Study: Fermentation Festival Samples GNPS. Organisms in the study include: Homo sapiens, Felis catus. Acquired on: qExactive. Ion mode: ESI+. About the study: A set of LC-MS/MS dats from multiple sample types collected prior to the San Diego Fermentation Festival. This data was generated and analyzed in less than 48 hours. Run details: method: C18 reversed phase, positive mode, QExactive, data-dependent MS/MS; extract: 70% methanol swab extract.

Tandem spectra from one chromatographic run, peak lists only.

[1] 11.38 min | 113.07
ProductMz,I(rel)
102.9551,409
113.0713,10000

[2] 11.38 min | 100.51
ProductMz,I(rel)
100.0396,338
100.0509,1251
100.0760,10000
100.1124,720
100.9573,365

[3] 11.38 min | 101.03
ProductMz,I(rel)
100.9569,224
101.0349,8389
101.0712,10000
101.0792,1917
101.1077,2922

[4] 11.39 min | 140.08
ProductMz,I(rel)
116.9721,10000
122.0714,1619
123.0552,221
123.0916,464
140.0817,2847

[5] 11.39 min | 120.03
ProductMz,I(rel)
105.0701,10000
115.9642,3427

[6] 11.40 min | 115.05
ProductMz,I(rel)
104.8769,602
115.0502,10000

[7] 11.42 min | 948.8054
ProductMz,I(rel)
197.0115,1569
198.9910,356
213.0063,2482
214.9857,3005
218.0844,326
229.0013,10000
232.9955,1342
240.9833,1550
247.0118,2399
254.9626,2216
254.9986,1240
256.9770,555
267.0896,1465
268.9776,1289
270.9938,438
281.1047,1742
283.0841,1190
297.0995,665
299.0787,1235
325.0776,2316
339.0935,1279
343.0866,324
435.2783,514
447.3426,407
449.2956,393
493.2650,718
507.2747,454
577.3591,480
601.4844,5117
769.6714,6821
886.8026,373
917.2703,397

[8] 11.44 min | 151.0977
ProductMz,I(rel)
105.0701,206
107.0858,709
109.0646,230
109.0763,768
109.1014,244
110.0715,4307
111.0793,7456
124.0869,1198
133.1012,195
134.0712,959
151.0976,10000

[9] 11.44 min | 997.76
ProductMz,I(rel)
105.0736,823
133.1042,757
147.1198,5830
209.0482,4697
210.0480,712
213.0062,2800
214.9857,1936
229.0012,10000
230.0009,1948
240.9821,843
247.0113,2500
254.9613,2251
254.9985,2008
255.9610,887
267.0898,3228
268.0899,801
268.9768,899
281.1059,2771
283.0836,2178
293.1413,2888
294.1424,1086
297.1009,929
325.0758,4080
326.0779,1954
339.0917,2659
340.0921,1677
379.2514,750
409.1713,2462
410.1721,2378
411.1877,879
433.2979,4463
434.2997,2654
461.3316,793
577.3598,849
601.4861,4468
602.4877,7070

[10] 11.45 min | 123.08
ProductMz,I(rel)
123.0795,10000
123.0918,7910
123.1171,1098

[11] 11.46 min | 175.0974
ProductMz,I(rel)
107.0614,681
130.0321,656
131.0860,845
134.0715,4441
135.0790,2260
148.0863,2294
158.0705,682
175.0977,10000

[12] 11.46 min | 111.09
ProductMz,I(rel)
102.9565,117
106.0147,94
111.0919,10000

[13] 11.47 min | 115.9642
ProductMz,I(rel)
101.9252,807
115.9644,10000

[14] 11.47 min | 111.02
ProductMz,I(rel)
106.0150,10000

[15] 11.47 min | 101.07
ProductMz,I(rel)
101.0349,4995
101.0714,10000
101.0792,1674
101.1077,1880

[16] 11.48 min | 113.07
ProductMz,I(rel)
104.9512,225
108.9347,258
113.0713,10000

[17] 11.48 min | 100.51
ProductMz,I(rel)
100.0398,275
100.0508,854
100.0760,10000
100.1123,1157
100.9570,75

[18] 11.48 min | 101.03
ProductMz,I(rel)
100.9572,70
101.0349,3796
101.0713,10000
101.1077,1489
101.1151,231

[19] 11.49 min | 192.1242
ProductMz,I(rel)
109.0764,1902
110.0714,4478
111.0795,1772
112.0869,1315
120.0466,335
124.0872,1415
125.0823,433
134.0716,686
138.1024,421
148.0869,617
149.0821,744
150.0775,380
150.1026,1801
151.0976,4861
152.1055,1931
175.0974,3069
192.1245,10000

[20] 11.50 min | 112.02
ProductMz,I(rel)
100.9573,10000

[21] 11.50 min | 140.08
ProductMz,I(rel)
116.9720,10000
122.0714,1703
123.0668,381
123.0917,403
140.0816,3091

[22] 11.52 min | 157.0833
ProductMz,I(rel)
115.0869,1558
115.9642,7749
133.9746,1621
139.0858,178
157.0834,10000

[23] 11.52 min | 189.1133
ProductMz,I(rel)
107.0606,4692
148.0867,6240
172.0868,169
189.1133,10000

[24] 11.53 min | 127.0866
ProductMz,I(rel)
109.0763,4944
109.1016,1376
110.0602,1012
116.9725,531
127.0868,10000

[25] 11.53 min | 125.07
ProductMz,I(rel)
107.0608,102
108.0560,170
125.0711,10000

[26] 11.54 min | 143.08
ProductMz,I(rel)
100.9571,619
101.0713,10000
113.9637,211
114.9652,500
116.9519,674
117.9595,350
118.9675,3823
119.9673,492
119.9768,389
127.9677,377
134.9620,241
143.0813,845

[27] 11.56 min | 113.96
ProductMz,I(rel)
100.0063,1835
105.1085,228
113.9638,10000

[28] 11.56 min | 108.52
ProductMz,I(rel)
108.0810,10000

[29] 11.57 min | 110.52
ProductMz,I(rel)
110.0716,10000

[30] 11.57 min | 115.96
ProductMz,I(rel)
115.9641,10000
116.0707,2098
116.1075,605
116.1434,522

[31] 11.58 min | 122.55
ProductMz,I(rel)
100.0247,10000
105.9396,682
107.0734,953
115.0286,771
115.0465,911
118.0355,762

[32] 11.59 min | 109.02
ProductMz,I(rel)
109.0648,2451
109.0762,10000
109.1015,4832

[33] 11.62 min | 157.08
ProductMz,I(rel)
113.9636,400
115.9643,10000
116.9722,207
126.9555,922
133.9503,545
133.9756,1694
139.1120,213
144.9659,464
151.9607,253
157.0836,2825

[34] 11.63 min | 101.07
ProductMz,I(rel)
100.9572,494
100.9888,386
101.0604,4846
101.0713,10000
101.0794,8833
101.1153,377

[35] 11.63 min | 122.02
ProductMz,I(rel)
103.9562,135
104.0089,490
116.9663,4104
122.0193,10000

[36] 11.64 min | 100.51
ProductMz,I(rel)
100.0760,10000
100.1123,469
100.9570,290

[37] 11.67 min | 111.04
ProductMz,I(rel)
106.0150,10000

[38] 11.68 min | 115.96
ProductMz,I(rel)
105.0382,6380
113.9640,10000

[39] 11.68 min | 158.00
ProductMz,I(rel)
102.0918,469
106.9922,8472
111.9686,1118
125.0026,10000
129.9784,207
139.9821,375
158.0027,459

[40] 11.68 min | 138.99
ProductMz,I(rel)
113.9638,2128
114.9713,329
115.9702,10000
116.9721,1831
121.0284,1509
121.0393,496
121.1012,543
131.9741,449
